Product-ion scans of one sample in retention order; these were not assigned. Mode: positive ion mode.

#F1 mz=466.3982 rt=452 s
{"mass_to_charge": [71.0873, 85.1029, 89.0621, 90.0646, 133.0901, 134.0915, 152.9999, 161.0705, 162.9826, 177.1188, 180.9967, 239.1576, 252.1739, 283.1833], "ab": [109, 285, 999, 51, 910, 57, 55, 76, 82, 234, 256, 89, 177, 91]}

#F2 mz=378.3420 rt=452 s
{"mass_to_charge": [71.0870, 85.1033, 89.0624, 90.0648, 131.0908, 133.0904, 134.0930, 139.0601, 145.1078, 151.1015, 177.1176, 195.1282, 228.9922, 230.1623], "ab": [169, 328, 999, 98, 96, 821, 125, 67, 65, 219, 197, 509, 67, 117]}

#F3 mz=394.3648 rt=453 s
{"mass_to_charge": [71.0880, 85.1040, 87.0462, 89.0626, 99.1186, 107.0736, 133.0894, 145.1039, 151.1027, 157.1036, 177.1167, 195.1290, 196.1330, 377.3390], "ab": [249, 164, 87, 999, 78, 97, 958, 87, 354, 73, 155, 808, 67, 189]}

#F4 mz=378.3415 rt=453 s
{"mass_to_charge": [71.0862, 85.1030, 89.0623, 97.1032, 107.0735, 133.0891, 134.0915, 151.1030, 177.1162, 195.1295, 196.1332], "ab": [160, 354, 999, 45, 85, 660, 71, 131, 154, 463, 46]}

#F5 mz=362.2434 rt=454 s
{"mass_to_charge": [105.0357, 163.0318, 163.0801, 183.0822, 207.0611, 227.1105, 233.0763, 251.0895, 271.1404, 275.1979, 277.1010, 321.1263, 340.2302, 362.2437], "ab": [86, 84, 123, 69, 224, 60, 148, 240, 69, 59, 156, 67, 151, 999]}

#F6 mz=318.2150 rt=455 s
{"mass_to_charge": [149.0636, 150.0673, 161.0687, 163.0326, 181.0442, 183.0844, 205.0964, 207.0597, 227.1102, 233.0765, 251.0872, 277.1023, 296.2019, 318.2151], "ab": [340, 222, 137, 183, 165, 138, 114, 436, 177, 346, 437, 278, 146, 999]}

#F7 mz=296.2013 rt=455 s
{"mass_to_charge": [139.0561, 161.0691, 163.0328, 181.0426, 183.0835, 189.0487, 205.0971, 207.0593, 225.0722, 233.0777, 251.0873, 274.1884, 277.1038, 296.2013], "ab": [120, 297, 311, 200, 390, 161, 298, 609, 105, 301, 507, 102, 341, 999]}

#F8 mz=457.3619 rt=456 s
{"mass_to_charge": [135.1203, 189.1694, 207.1800, 208.1852, 215.1484, 229.1644, 230.1691, 233.1606, 247.1763, 399.3197, 437.3525, 438.3589, 455.3610, 457.3620], "ab": [16, 48, 105, 16, 16, 109, 15, 68, 24, 23, 54, 16, 60, 999]}

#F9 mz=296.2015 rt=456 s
{"mass_to_charge": [145.0207, 161.0691, 163.0299, 181.0416, 183.0830, 189.0490, 205.0977, 207.0609, 225.0730, 233.0764, 251.0869, 274.1854, 277.1039, 296.2009], "ab": [171, 305, 261, 265, 358, 149, 436, 615, 181, 319, 622, 101, 361, 999]}

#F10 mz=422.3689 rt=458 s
{"mass_to_charge": [71.0879, 85.1035, 89.0622, 90.0657, 133.0891, 134.0911, 134.9865, 151.1015, 152.9995, 162.9851, 177.1178, 180.9949, 195.1290, 239.1550], "ab": [191, 149, 999, 56, 642, 79, 79, 82, 301, 253, 99, 433, 113, 183]}

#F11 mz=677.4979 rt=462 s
{"mass_to_charge": [337.1135, 338.1176, 365.1455, 366.1505, 675.4792, 677.4979], "ab": [168, 32, 370, 68, 14, 999]}

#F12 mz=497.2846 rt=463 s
{"mass_to_charge": [89.0611, 133.0891, 177.1180, 283.1828, 367.1469, 367.2157, 395.2121, 441.2182, 442.2220, 443.3449, 479.4117, 495.3067, 495.3488, 497.2854], "ab": [62, 125, 67, 38, 21, 31, 30, 115, 24, 22, 30, 34, 35, 999]}

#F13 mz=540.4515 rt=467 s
{"mass_to_charge": [89.0622, 95.0889, 102.0936, 123.1203, 133.0891, 177.1177, 283.2710, 284.2689, 327.2093, 340.3300, 341.3322, 366.3477, 367.3453, 523.4330], "ab": [139, 62, 95, 186, 211, 118, 318, 56, 109, 999, 253, 59, 44, 64]}

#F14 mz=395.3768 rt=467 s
{"mass_to_charge": [81.0720, 89.0617, 95.0880, 105.0717, 109.1040, 131.0874, 133.1037, 145.1052, 147.1208, 157.1043, 159.1196, 173.1367, 199.1547, 395.3779], "ab": [311, 251, 279, 261, 275, 302, 465, 999, 549, 244, 840, 296, 215, 868]}

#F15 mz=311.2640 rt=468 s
{"mass_to_charge": [93.0719, 105.0355, 107.0901, 149.0631, 311.2625], "ab": [55, 352, 70, 999, 233]}

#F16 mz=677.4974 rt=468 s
{"mass_to_charge": [337.1140, 338.1186, 365.1447, 366.1494, 631.4103, 677.4979], "ab": [177, 18, 334, 55, 12, 999]}

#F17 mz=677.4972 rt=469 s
{"mass_to_charge": [337.1138, 338.1166, 365.1457, 366.1506, 677.4987], "ab": [205, 26, 440, 89, 999]}

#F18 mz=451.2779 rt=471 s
{"mass_to_charge": [125.0610, 133.0886, 205.1627, 215.1420, 229.1623, 233.1596, 331.2271, 383.3421, 395.2094, 435.3375, 436.3459, 448.3171, 449.3300, 451.2781], "ab": [24, 35, 97, 25, 62, 90, 31, 25, 58, 72, 22, 22, 21, 999]}

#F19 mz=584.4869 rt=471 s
{"mass_to_charge": [85.1026, 89.0618, 133.0888, 141.1683, 177.1153, 178.1187, 221.1427, 270.3218, 285.2838, 327.2123, 371.2345, 567.4646, 568.4652, 584.4869], "ab": [272, 697, 999, 105, 685, 101, 138, 173, 95, 94, 287, 212, 138, 129]}

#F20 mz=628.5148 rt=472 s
{"mass_to_charge": [71.0894, 89.0610, 113.1354, 133.0886, 141.1686, 149.0654, 177.1166, 197.2338, 221.1454, 337.1143, 415.2575, 611.4982, 626.4222, 628.5126], "ab": [130, 587, 167, 999, 120, 206, 303, 171, 117, 199, 151, 149, 115, 196]}

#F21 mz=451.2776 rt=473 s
{"mass_to_charge": [89.0594, 133.0871, 215.1501, 229.1650, 233.1615, 337.1117, 395.2138, 425.3589, 435.3349, 451.2777], "ab": [42, 50, 32, 41, 53, 22, 57, 41, 45, 999]}

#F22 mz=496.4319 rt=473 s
{"mass_to_charge": [85.1020, 89.0620, 105.0362, 133.0894, 177.1171, 283.1823, 479.4077, 493.3432, 494.3528, 494.5797], "ab": [202, 619, 125, 999, 365, 411, 220, 938, 153, 207]}

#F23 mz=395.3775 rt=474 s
{"mass_to_charge": [81.0716, 95.0877, 105.0719, 107.0876, 109.1042, 131.0887, 133.1047, 145.1044, 147.1206, 157.1050, 159.1206, 173.1370, 199.1531, 395.3767], "ab": [203, 228, 269, 229, 245, 253, 488, 999, 503, 252, 995, 258, 255, 718]}

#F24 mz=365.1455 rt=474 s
{"mass_to_charge": [163.0752, 176.9759, 243.1045, 365.1451], "ab": [43, 51, 104, 999]}

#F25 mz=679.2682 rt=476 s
{"mass_to_charge": [337.1126, 338.1165, 365.1452, 366.1483, 367.1493, 677.4968], "ab": [499, 94, 999, 235, 33, 630]}

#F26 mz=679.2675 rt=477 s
{"mass_to_charge": [337.1125, 338.1167, 365.1450, 366.1484, 367.1528, 677.4278, 677.4984], "ab": [532, 133, 999, 249, 36, 53, 426]}

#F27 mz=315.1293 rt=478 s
{"mass_to_charge": [105.0355, 106.0388, 149.0633, 150.0668], "ab": [363, 42, 999, 109]}

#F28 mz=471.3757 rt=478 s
{"mass_to_charge": [95.0828, 109.1046, 113.0251, 137.1364, 147.1220, 169.0936, 299.2050, 383.3381, 427.3294, 437.3513, 438.3547, 455.3636, 469.3661, 471.3762], "ab": [24, 54, 58, 34, 43, 33, 31, 26, 32, 146, 35, 53, 63, 999]}

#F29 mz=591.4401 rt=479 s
{"mass_to_charge": [411.3724, 412.3751, 413.3775, 429.3819, 589.4431], "ab": [999, 317, 47, 41, 227]}

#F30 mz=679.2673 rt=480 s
{"mass_to_charge": [337.1122, 338.1152, 365.1450, 366.1494, 677.4973], "ab": [438, 88, 999, 176, 769]}

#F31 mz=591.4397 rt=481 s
{"mass_to_charge": [411.3720, 412.3749, 413.3767, 429.3817, 589.4423], "ab": [999, 334, 48, 43, 258]}

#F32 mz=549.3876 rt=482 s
{"mass_to_charge": [107.0881, 115.0755, 149.0626, 337.1120, 421.2322, 546.4170, 546.8689, 547.3778, 547.4117, 549.3886], "ab": [12, 19, 12, 63, 17, 182, 13, 27, 36, 999]}

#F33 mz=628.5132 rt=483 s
{"mass_to_charge": [89.0620, 90.0648, 117.0928, 133.0884, 175.1002, 177.1165, 197.2297, 333.1903, 417.2867, 611.4877, 612.4916, 625.0458, 625.4330, 626.4423], "ab": [581, 124, 163, 999, 104, 500, 128, 108, 263, 166, 102, 146, 163, 146]}

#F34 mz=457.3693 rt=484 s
{"mass_to_charge": [135.1194, 187.1520, 215.1476, 403.3459, 417.2860, 418.2872, 419.3406, 421.3566, 422.3603, 437.3513, 438.3530, 439.3687, 440.3668, 455.3623], "ab": [40, 32, 65, 35, 318, 68, 34, 423, 177, 170, 47, 100, 49, 999]}

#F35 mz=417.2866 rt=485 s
{"mass_to_charge": [163.1161, 289.1292, 290.1314, 387.2387, 401.2554, 402.2629, 403.2606, 414.3361, 415.3358, 417.2864], "ab": [7, 31, 17, 26, 20, 33, 9, 147, 50, 999]}

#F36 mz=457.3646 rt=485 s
{"mass_to_charge": [109.1022, 133.1046, 175.1507, 193.1597, 403.3469, 417.2848, 418.2897, 419.3368, 421.3571, 422.3589, 437.3512, 439.3669, 455.3634, 457.3601], "ab": [11, 9, 11, 10, 10, 54, 14, 9, 97, 25, 26, 19, 193, 999]}

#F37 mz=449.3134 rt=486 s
{"mass_to_charge": [89.0596, 133.0879, 182.9570, 184.9512, 239.1547, 262.8501, 355.1975, 362.2735, 389.3560, 405.3188, 447.3149, 449.3130], "ab": [47, 53, 27, 31, 40, 17, 23, 31, 17, 29, 18, 999]}

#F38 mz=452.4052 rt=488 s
{"mass_to_charge": [71.0884, 89.0624, 111.1211, 133.0895, 145.1023, 177.1155, 184.9556, 239.1566, 307.2757, 417.3525, 437.3510, 449.2648, 449.3123, 450.3169], "ab": [120, 636, 114, 779, 103, 182, 104, 334, 109, 210, 112, 156, 999, 358]}

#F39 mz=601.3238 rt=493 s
{"mass_to_charge": [177.0322, 179.0721, 259.0397, 315.1036, 316.1075, 443.1908, 471.1862, 499.2537, 501.2683, 527.2498, 528.2520, 545.2604, 546.2646, 601.3239], "ab": [31, 140, 156, 358, 51, 42, 100, 110, 48, 156, 41, 156, 41, 999]}

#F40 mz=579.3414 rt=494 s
{"mass_to_charge": [152.9979, 162.9826, 180.9935, 199.0050, 216.9948, 219.0107, 235.0052, 237.0575, 244.9902, 263.0010, 264.0041, 319.0647, 393.1403, 449.2039], "ab": [62, 66, 423, 69, 78, 72, 310, 96, 179, 999, 85, 145, 48, 75]}

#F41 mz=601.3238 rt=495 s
{"mass_to_charge": [177.0332, 179.0716, 259.0403, 315.1037, 316.1077, 443.1893, 471.1853, 499.2545, 501.2682, 527.2493, 528.2530, 545.2599, 546.2639, 601.3236], "ab": [28, 129, 162, 401, 54, 37, 97, 114, 44, 144, 42, 174, 49, 999]}

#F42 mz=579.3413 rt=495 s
{"mass_to_charge": [152.9971, 162.9823, 180.9933, 199.0050, 216.9948, 219.0103, 235.0054, 237.0566, 244.9902, 263.0008, 264.0038, 319.0650, 393.1380, 449.2011], "ab": [60, 81, 465, 100, 62, 80, 308, 94, 183, 999, 99, 146, 65, 67]}

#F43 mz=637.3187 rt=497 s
{"mass_to_charge": [147.1198, 239.0519, 337.0302, 393.0943, 394.0984, 469.1275, 525.1909, 526.1939, 581.2547, 582.2576, 583.2624, 637.3181], "ab": [62, 38, 230, 326, 51, 44, 276, 77, 999, 321, 63, 430]}

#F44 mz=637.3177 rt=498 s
{"mass_to_charge": [147.1195, 239.0512, 337.0309, 338.0342, 393.0949, 394.0986, 469.1283, 525.1898, 526.1945, 581.2546, 582.2575, 583.2601, 637.3177], "ab": [87, 34, 284, 34, 361, 62, 54, 328, 88, 999, 325, 52, 369]}

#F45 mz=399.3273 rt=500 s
{"mass_to_charge": [81.0718, 95.0863, 149.0629, 171.0840, 173.0997, 174.1044, 179.0082, 197.0162, 311.3002, 379.3093, 380.3201, 381.3246, 397.3097, 399.3214], "ab": [111, 72, 75, 173, 631, 98, 60, 63, 77, 96, 78, 102, 74, 999]}

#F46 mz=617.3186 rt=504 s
{"mass_to_charge": [259.0403, 269.1408, 315.1032, 389.1762, 393.9791, 413.9864, 476.0012, 477.9985, 540.0170, 558.0291, 561.2513, 613.9366, 614.4460, 617.3179], "ab": [158, 287, 341, 184, 134, 101, 127, 210, 607, 195, 96, 125, 143, 999]}

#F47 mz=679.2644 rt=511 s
{"mass_to_charge": [337.1111, 338.1150, 365.1429, 366.1453, 367.1484], "ab": [472, 88, 999, 188, 45]}

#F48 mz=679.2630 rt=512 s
{"mass_to_charge": [337.1108, 338.1152, 365.1425, 366.1475, 367.1493], "ab": [458, 79, 999, 221, 43]}

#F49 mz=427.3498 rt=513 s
{"mass_to_charge": [81.0716, 95.0867, 109.1013, 123.1184, 135.1184, 159.1189, 161.1314, 185.1370, 187.1517, 229.1997, 241.1972, 407.3359, 425.3584, 427.3477], "ab": [89, 42, 47, 105, 98, 83, 46, 55, 57, 61, 42, 54, 44, 999]}

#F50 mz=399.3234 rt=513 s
{"mass_to_charge": [135.1211, 145.1038, 147.1246, 149.0612, 161.1362, 173.1004, 175.1132, 379.3146, 397.3195, 399.3186], "ab": [56, 58, 53, 55, 69, 74, 49, 47, 214, 999]}

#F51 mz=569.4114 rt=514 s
{"mass_to_charge": [133.0900, 213.2259, 569.4101], "ab": [65, 61, 999]}

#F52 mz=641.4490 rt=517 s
{"mass_to_charge": [81.0316, 115.0773, 117.0947, 157.1095, 175.1354, 233.1792, 305.1658, 313.2070, 337.1088, 389.2608, 447.2997, 505.3474, 639.4482, 641.4472], "ab": [12, 12, 17, 11, 26, 17, 21, 14, 19, 25, 18, 22, 21, 999]}

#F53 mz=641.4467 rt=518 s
{"mass_to_charge": [117.0928, 157.1060, 157.1270, 175.1363, 186.1302, 233.1790, 305.1589, 313.2055, 389.2627, 447.3019, 563.3823, 638.4350, 639.4340, 641.4470], "ab": [18, 17, 13, 36, 13, 15, 43, 15, 15, 17, 13, 13, 12, 999]}

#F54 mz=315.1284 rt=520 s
{"mass_to_charge": [105.0353, 149.0623, 150.0674], "ab": [213, 999, 110]}

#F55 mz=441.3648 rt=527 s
{"mass_to_charge": [107.0883, 121.1010, 135.1185, 149.0995, 149.1338, 161.1353, 173.1363, 201.1335, 217.1637, 235.1748, 243.1768, 244.1816, 301.2592, 439.3268], "ab": [468, 436, 399, 999, 571, 662, 457, 728, 465, 417, 626, 395, 626, 501]}

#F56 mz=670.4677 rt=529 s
{"mass_to_charge": [117.0926, 133.0876, 175.1354, 186.1286, 313.2029, 389.2586, 447.3034, 505.3455, 563.3830, 564.3897, 621.4226, 667.5226, 668.4726, 670.4672], "ab": [41, 12, 32, 17, 12, 29, 25, 24, 23, 16, 18, 27, 11, 999]}

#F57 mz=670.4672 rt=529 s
{"mass_to_charge": [117.0918, 157.1052, 175.1356, 313.2003, 389.2584, 407.2079, 447.2949, 505.3423, 506.3549, 563.3897, 621.4222, 667.4656, 667.5225, 670.4683], "ab": [29, 14, 24, 12, 19, 17, 14, 23, 11, 12, 18, 13, 26, 999]}

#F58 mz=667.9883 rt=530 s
{"mass_to_charge": [115.0778, 117.0918, 157.1059, 157.1241, 175.1351, 233.1757, 331.2116, 389.2591, 447.3019, 505.3427, 563.3792, 621.4216, 664.4709, 665.4899], "ab": [462, 913, 537, 486, 930, 418, 376, 999, 745, 579, 409, 409, 340, 594]}

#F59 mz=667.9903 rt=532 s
{"mass_to_charge": [117.0925, 157.1069, 175.1349, 186.1250, 313.2019, 389.2545, 407.2192, 447.2958, 505.3410, 563.3870, 621.4277, 664.4789, 665.4501, 665.5002], "ab": [711, 357, 606, 513, 370, 500, 294, 618, 277, 420, 478, 648, 401, 999]}

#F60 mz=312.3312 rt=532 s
{"mass_to_charge": [88.0772, 105.0351, 106.0395, 149.0619, 150.0681, 312.3313], "ab": [160, 191, 26, 546, 24, 999]}

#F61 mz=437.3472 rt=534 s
{"mass_to_charge": [95.0878, 107.0866, 149.1364, 159.1191, 173.1373, 187.1514, 191.1843, 213.1304, 231.1346, 281.1916, 287.2423, 419.3390, 420.3430, 437.3481], "ab": [12, 9, 10, 11, 16, 11, 9, 15, 10, 11, 12, 22, 16, 999]}

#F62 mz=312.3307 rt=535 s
{"mass_to_charge": [88.0764, 105.0340, 149.0619, 150.0660, 310.3176, 312.3317], "ab": [275, 384, 999, 53, 49, 860]}

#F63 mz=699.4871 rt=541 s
{"mass_to_charge": [117.0925, 157.1064, 175.1361, 184.0779, 186.1286, 389.2604, 447.2990, 448.3064, 505.3465, 563.3845, 621.4208, 679.4631, 697.4744, 699.4876], "ab": [35, 17, 30, 31, 14, 24, 32, 9, 27, 24, 26, 15, 11, 999]}

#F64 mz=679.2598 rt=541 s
{"mass_to_charge": [87.0465, 99.0816, 108.0866, 117.0916, 157.1248, 175.1365, 337.1103, 338.1116, 365.1412, 366.1450, 367.1456], "ab": [32, 34, 47, 65, 48, 64, 488, 79, 999, 240, 32]}

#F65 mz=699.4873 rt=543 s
{"mass_to_charge": [117.0928, 175.1349, 184.0775, 233.1805, 313.2051, 389.2537, 447.3001, 503.3194, 505.3385, 563.3830, 621.4236, 679.4768, 697.9659, 699.4880], "ab": [31, 23, 25, 13, 15, 32, 28, 12, 18, 25, 22, 16, 12, 999]}

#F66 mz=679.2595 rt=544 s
{"mass_to_charge": [108.0869, 117.0932, 175.1357, 337.1100, 338.1117, 365.1408, 366.1443, 367.1479], "ab": [45, 50, 38, 459, 87, 999, 232, 35]}

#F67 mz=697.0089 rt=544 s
{"mass_to_charge": [115.0772, 117.0925, 133.0894, 175.1354, 186.1266, 233.1759, 389.2537, 447.3002, 505.3353, 563.3810, 621.4266, 679.4683, 693.4590, 694.4648], "ab": [314, 999, 243, 321, 494, 247, 636, 390, 291, 492, 385, 429, 341, 274]}

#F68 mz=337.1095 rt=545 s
{"mass_to_charge": [298.3128, 335.1858, 337.1097], "ab": [102, 40, 999]}

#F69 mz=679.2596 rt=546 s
{"mass_to_charge": [117.0918, 337.1096, 338.1150, 365.1408, 366.1438, 677.4594], "ab": [32, 498, 74, 999, 253, 37]}

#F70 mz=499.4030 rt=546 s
{"mass_to_charge": [497.3827, 499.4043], "ab": [34, 999]}

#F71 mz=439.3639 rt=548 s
{"mass_to_charge": [107.0853, 119.0859, 123.1190, 137.1012, 149.0978, 150.1006, 163.1159, 175.1509, 177.1658, 233.1591, 283.2102, 287.2433, 421.3550, 439.3625], "ab": [63, 65, 61, 44, 48, 50, 70, 57, 54, 50, 47, 96, 61, 999]}

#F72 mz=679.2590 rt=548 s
{"mass_to_charge": [337.1092, 338.1107, 365.1411, 366.1438, 367.1475, 677.4532], "ab": [436, 104, 999, 238, 36, 35]}

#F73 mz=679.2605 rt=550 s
{"mass_to_charge": [337.1092, 338.1117, 365.1416, 366.1463, 367.1479], "ab": [443, 93, 999, 197, 42]}

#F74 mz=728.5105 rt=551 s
{"mass_to_charge": [117.0914, 157.1049, 175.1362, 186.1277, 233.1780, 389.2550, 447.3039, 505.3385, 563.3816, 621.4330, 724.9807, 725.4847, 726.4816, 728.5086], "ab": [39, 18, 28, 29, 16, 36, 32, 32, 22, 17, 43, 27, 19, 999]}

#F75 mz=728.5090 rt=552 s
{"mass_to_charge": [117.0928, 157.1046, 175.1345, 186.1254, 331.2115, 389.2579, 390.2638, 447.2995, 448.3031, 505.3397, 563.3773, 621.4226, 679.4658, 728.5086], "ab": [51, 16, 24, 21, 18, 25, 13, 42, 15, 40, 31, 23, 20, 999]}

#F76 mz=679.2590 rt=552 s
{"mass_to_charge": [337.1098, 338.1129, 365.1408, 366.1443], "ab": [448, 79, 999, 189]}

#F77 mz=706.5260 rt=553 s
{"mass_to_charge": [87.0452, 99.0825, 108.0881, 115.0765, 117.0927, 157.1245, 175.1350, 184.0757, 233.1758, 365.1420, 366.1455, 702.9646, 703.4653, 703.5370], "ab": [122, 112, 220, 146, 205, 108, 212, 246, 105, 999, 250, 98, 70, 91]}

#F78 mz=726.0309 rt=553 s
{"mass_to_charge": [117.0924, 157.1057, 175.1366, 186.1272, 233.1783, 331.2114, 389.2552, 447.2975, 505.3410, 563.3843, 621.4244, 679.4725, 723.4065, 724.4758], "ab": [624, 438, 639, 361, 427, 279, 555, 999, 574, 520, 488, 415, 626, 365]}

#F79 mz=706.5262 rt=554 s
{"mass_to_charge": [87.0446, 99.0818, 108.0890, 115.0771, 117.0932, 137.1099, 157.1233, 175.1346, 184.0755, 233.1793, 365.1403, 366.1429, 702.9617, 703.5396], "ab": [150, 92, 148, 90, 271, 55, 129, 282, 218, 85, 999, 205, 106, 53]}

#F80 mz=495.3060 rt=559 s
{"mass_to_charge": [494.5746, 495.2108, 495.3049, 495.4068, 495.5702], "ab": [145, 29, 999, 34, 36]}

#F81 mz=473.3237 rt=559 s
{"mass_to_charge": [249.0707, 305.1353, 306.1369, 337.1102, 361.1394, 361.1987, 362.2017, 417.2623, 418.2654, 471.3722], "ab": [169, 608, 150, 46, 45, 999, 360, 186, 69, 57]}

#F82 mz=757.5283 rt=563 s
{"mass_to_charge": [117.0920, 157.1058, 175.1354, 184.0749, 186.1241, 233.1781, 389.2548, 447.2939, 505.3401, 563.3817, 617.5220, 621.4249, 679.4695, 757.5295], "ab": [57, 32, 36, 33, 26, 26, 33, 50, 37, 32, 32, 24, 22, 999]}

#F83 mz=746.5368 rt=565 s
{"mass_to_charge": [115.0764, 117.0924, 157.1245, 175.1350, 186.1246, 233.1774, 389.2553, 447.2959, 448.3004, 505.3422, 563.3849, 621.4267, 679.4724, 737.5117], "ab": [411, 999, 450, 893, 374, 353, 834, 858, 330, 807, 667, 550, 378, 432]}

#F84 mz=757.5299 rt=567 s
{"mass_to_charge": [115.0761, 117.0922, 175.1360, 184.0735, 186.1265, 389.2535, 447.2985, 505.3414, 563.3820, 617.5220, 621.4253, 679.4702, 737.5078, 757.5278], "ab": [14, 36, 27, 14, 27, 29, 47, 36, 28, 15, 35, 22, 17, 999]}

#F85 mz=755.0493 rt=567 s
{"mass_to_charge": [115.0762, 117.0911, 157.1062, 157.1243, 175.1347, 186.1262, 233.1779, 389.2552, 447.2957, 505.3384, 563.3867, 621.4251, 679.4712, 737.5105], "ab": [305, 999, 405, 297, 515, 512, 367, 508, 664, 902, 641, 575, 308, 319]}

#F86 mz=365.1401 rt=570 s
{"mass_to_charge": [105.0344, 131.0053, 163.0783, 189.0024, 191.0080, 203.0219, 231.0183, 233.0342, 243.1032, 365.1401], "ab": [40, 28, 48, 44, 38, 43, 28, 30, 120, 999]}

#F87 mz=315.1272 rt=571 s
{"mass_to_charge": [105.0342, 149.0617, 150.0635], "ab": [432, 999, 115]}

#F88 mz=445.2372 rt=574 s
{"mass_to_charge": [179.0711, 231.0415, 259.0380, 315.0984, 333.1127, 343.1698, 345.1841, 389.1732, 443.3392, 445.2379], "ab": [108, 55, 89, 60, 150, 77, 55, 204, 999, 462]}

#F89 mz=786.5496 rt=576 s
{"mass_to_charge": [117.0924, 175.1359, 184.0768, 186.1254, 233.1745, 331.2117, 389.2574, 447.2986, 505.3414, 563.3826, 621.4259, 679.4650, 737.5125, 786.5507], "ab": [42, 28, 17, 32, 21, 25, 45, 46, 47, 40, 34, 36, 26, 999]}

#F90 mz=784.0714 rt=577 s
{"mass_to_charge": [117.0918, 157.1053, 157.1240, 175.1345, 186.1275, 215.1494, 233.1773, 389.2545, 447.2981, 505.3420, 563.3806, 621.4248, 679.4684, 737.5089], "ab": [947, 520, 422, 832, 417, 346, 555, 841, 777, 999, 833, 803, 593, 468]}

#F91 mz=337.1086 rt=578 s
{"mass_to_charge": [95.0878, 335.1892, 335.2220, 337.1080], "ab": [33, 100, 36, 999]}

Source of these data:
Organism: Homo sapiens
Acquired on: maXis
Preparation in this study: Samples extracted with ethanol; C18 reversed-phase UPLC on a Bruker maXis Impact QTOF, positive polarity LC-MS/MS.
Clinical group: healthy late preterm infant
Method: C18 RP-UPLC maXis Impact positive mode
Material: feces
Keywords: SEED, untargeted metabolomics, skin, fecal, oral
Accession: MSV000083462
